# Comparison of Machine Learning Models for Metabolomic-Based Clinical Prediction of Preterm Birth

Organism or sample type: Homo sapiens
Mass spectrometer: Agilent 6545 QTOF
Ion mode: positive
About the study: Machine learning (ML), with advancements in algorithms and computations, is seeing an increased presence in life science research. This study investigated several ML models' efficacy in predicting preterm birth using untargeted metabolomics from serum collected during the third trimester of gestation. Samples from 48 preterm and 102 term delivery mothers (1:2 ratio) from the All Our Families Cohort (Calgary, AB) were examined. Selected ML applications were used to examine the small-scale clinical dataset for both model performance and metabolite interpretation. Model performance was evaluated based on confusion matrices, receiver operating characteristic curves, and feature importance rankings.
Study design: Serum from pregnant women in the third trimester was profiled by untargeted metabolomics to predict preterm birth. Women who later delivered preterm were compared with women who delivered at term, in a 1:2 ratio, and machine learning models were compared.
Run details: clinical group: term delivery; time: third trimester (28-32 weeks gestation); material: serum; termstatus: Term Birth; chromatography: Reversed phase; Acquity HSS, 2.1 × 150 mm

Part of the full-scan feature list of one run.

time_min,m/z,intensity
8.70,311.182,6.9e4
8.72,383.239,2.7e4
8.77,309.159,8.0e3
8.80,329.229,8.2e3
8.81,391.209,4.3e5
8.85,387.192,1.9e4
8.86,409.175,1.2e5
8.87,194.118,3.3e4
8.89,323.146,3.1e4
8.91,325.161,1.2e4
8.93,316.187,8.3e3
8.96,241.177,8.3e3
9.00,415.211,1.2e5
9.00,432.237,9.1e4
9.01,437.193,6.0e5
9.01,468.307,3.5e4
9.01,851.397,2.3e4
9.01,453.166,2.2e4
9.01,490.289,1.3e4
9.03,805.412,9.7e3
9.04,563.375,7.2e3
9.05,391.209,1.0e5
9.06,176.143,1.2e4
9.07,270.148,4.4e4
9.09,236.165,1.5e5
9.13,519.346,9.7e3
9.14,323.146,2.2e4
9.16,518.323,3.5e4
9.16,540.305,1.3e4
9.17,411.198,2.1e4
9.20,542.323,1.9e4
9.21,517.172,5.0e4
9.21,475.323,8.5e3
9.22,337.234,6.2e4
9.22,467.260,2.3e4
9.26,306.263,5.1e4
9.26,311.218,1.7e4
9.28,733.469,7.2e3
9.28,249.182,7.3e4
9.29,315.156,2.9e4
9.29,689.443,1.0e4
9.30,645.417,1.4e4
9.30,601.391,1.4e4
9.30,557.364,1.2e4
9.31,335.183,2.5e5
9.31,513.338,8.3e3
9.33,494.323,5.3e4
9.33,516.305,1.6e4
9.33,423.197,1.0e4
9.34,266.639,7.7e3
9.37,331.151,9.7e3
9.39,437.193,1.1e5
9.39,253.141,3.4e4
9.46,303.156,1.8e4
9.46,665.443,8.2e3
9.53,520.339,1.7e5
9.53,542.321,1.3e5
9.53,279.646,1.5e4
9.54,504.304,7.5e3
9.55,482.323,9.4e3
9.55,621.417,8.8e3
9.57,566.320,2.2e4
9.57,544.338,3.5e4
9.64,525.302,1.4e4
9.64,478.292,2.3e4
9.64,526.296,9.6e3
9.65,363.176,1.2e4
9.66,577.390,8.8e3
9.67,502.291,1.4e4
9.68,590.320,3.0e4
9.68,610.308,9.2e3
9.70,542.322,6.4e5
9.70,279.647,4.9e4
9.70,568.338,3.7e4
9.70,801.986,9.4e3
9.70,520.340,9.8e5
9.70,539.312,2.0e4
9.73,551.312,7.5e3
9.73,544.339,2.4e5
9.74,104.106,8.2e3
9.74,566.321,1.6e5
9.74,291.646,1.2e4
9.75,299.218,1.1e4
9.78,343.244,1.5e4
9.78,431.296,8.3e3
9.78,387.270,1.2e4
9.79,241.177,4.6e4
9.81,533.364,7.4e3
9.82,511.250,1.0e4
9.84,279.194,8.6e3
9.89,496.339,1.5e5
9.89,518.321,1.0e5
9.89,267.646,1.5e4
9.95,723.485,7.8e3
9.97,291.195,6.4e4
9.97,276.159,2.1e4
9.98,325.200,6.6e4
9.99,347.182,1.4e5
10.00,490.310,7.8e3
10.02,454.292,3.2e4
10.05,679.458,8.0e3
10.06,435.211,6.5e4
10.09,586.307,7.6e3
10.09,765.987,1.1e4
10.10,496.340,8.9e5
10.10,518.322,5.9e5
10.10,991.672,5.8e4
10.10,267.647,5.3e4
10.10,515.312,2.3e4
10.13,546.355,6.6e4
10.13,568.336,5.0e4
10.14,104.106,8.1e3
10.16,267.171,9.1e3
10.17,289.153,3.5e4
10.18,309.181,7.3e3
10.19,541.368,9.0e3
10.21,446.284,7.6e3
10.21,544.336,9.6e3
10.22,522.354,2.5e4
10.24,343.223,1.5e4
10.24,409.291,1.3e4
10.26,453.317,1.6e4
10.31,349.197,1.4e4
10.33,541.343,7.2e3
10.33,480.307,7.8e3
10.37,235.169,7.9e3
10.38,309.205,2.2e4
10.41,553.334,8.1e4
10.41,548.378,7.8e3
10.42,522.355,2.7e5
10.42,544.337,2.3e5
10.42,280.654,1.8e4
10.42,489.338,1.0e4
10.43,484.383,7.3e3
10.44,445.312,2.3e4
10.45,269.208,3.9e4
10.46,401.286,4.2e4
10.46,313.234,4.2e4
10.47,357.260,4.6e4
10.50,481.276,2.8e4
10.50,161.096,9.5e3
10.50,299.161,1.6e5
10.50,294.206,6.8e4
10.50,221.117,3.8e4
10.50,322.237,2.5e4
10.51,315.135,7.2e3
10.55,497.318,7.6e3
10.62,475.305,7.3e3
10.66,421.232,1.3e6
10.66,399.250,8.4e5
10.66,819.476,4.1e5
10.66,814.519,2.6e4
10.66,444.307,3.9e4
10.90,291.229,1.8e4
10.95,301.141,2.5e5
10.95,149.023,2.0e4
10.95,579.291,1.0e4
10.95,279.158,1.8e4
11.04,331.187,2.0e4
11.13,283.223,8.2e3
11.13,327.249,9.2e3
11.45,313.213,9.5e3
11.79,309.203,1.3e4
12.01,374.302,7.3e3
12.05,437.286,3.6e4
12.05,367.188,1.4e4
12.18,494.564,1.1e4
12.18,144.982,1.9e4
12.21,385.166,1.8e4
12.27,352.177,1.0e4
12.32,90.507,1.1e4
12.37,361.166,3.8e4
12.44,184.985,1.7e4
12.45,98.961,8.6e3
12.45,143.959,8.1e3
12.45,522.596,3.1e4
12.48,337.166,3.3e4
12.50,535.395,8.7e3
12.52,509.380,8.8e3
12.61,184.985,1.6e4
12.61,143.959,7.9e3
12.61,98.961,7.7e3
12.70,146.980,7.4e3
12.74,363.182,8.8e3
12.78,551.631,1.4e4
12.80,550.628,4.1e4
12.96,491.369,1.5e4
12.97,561.412,3.9e4
12.97,583.393,9.7e3
12.99,563.428,1.2e5
12.99,585.409,3.0e4
13.06,395.219,1.0e4
13.08,184.985,8.5e3
13.13,491.370,2.0e4
13.15,563.427,7.1e4
13.15,585.409,2.3e4
13.18,380.208,1.2e4
13.64,146.980,9.1e3
13.66,611.184,1.6e4
13.66,612.182,1.1e4
13.71,610.183,3.4e4
14.11,423.250,2.1e4
14.32,144.982,2.3e4
14.74,91.504,9.5e3
14.74,98.961,3.3e4
14.74,99.969,1.4e4
14.75,184.985,6.9e4
14.75,100.956,9.8e3
14.75,139.988,8.7e3
14.75,284.910,7.5e3
14.75,143.959,3.0e4
14.75,186.981,2.2e4
14.75,69.994,1.6e4
14.75,243.884,1.1e4
14.75,140.995,9.5e3
14.76,90.507,2.7e4
14.76,201.975,7.3e3
15.05,184.985,1.3e4
16.04,121.051,1.1e5
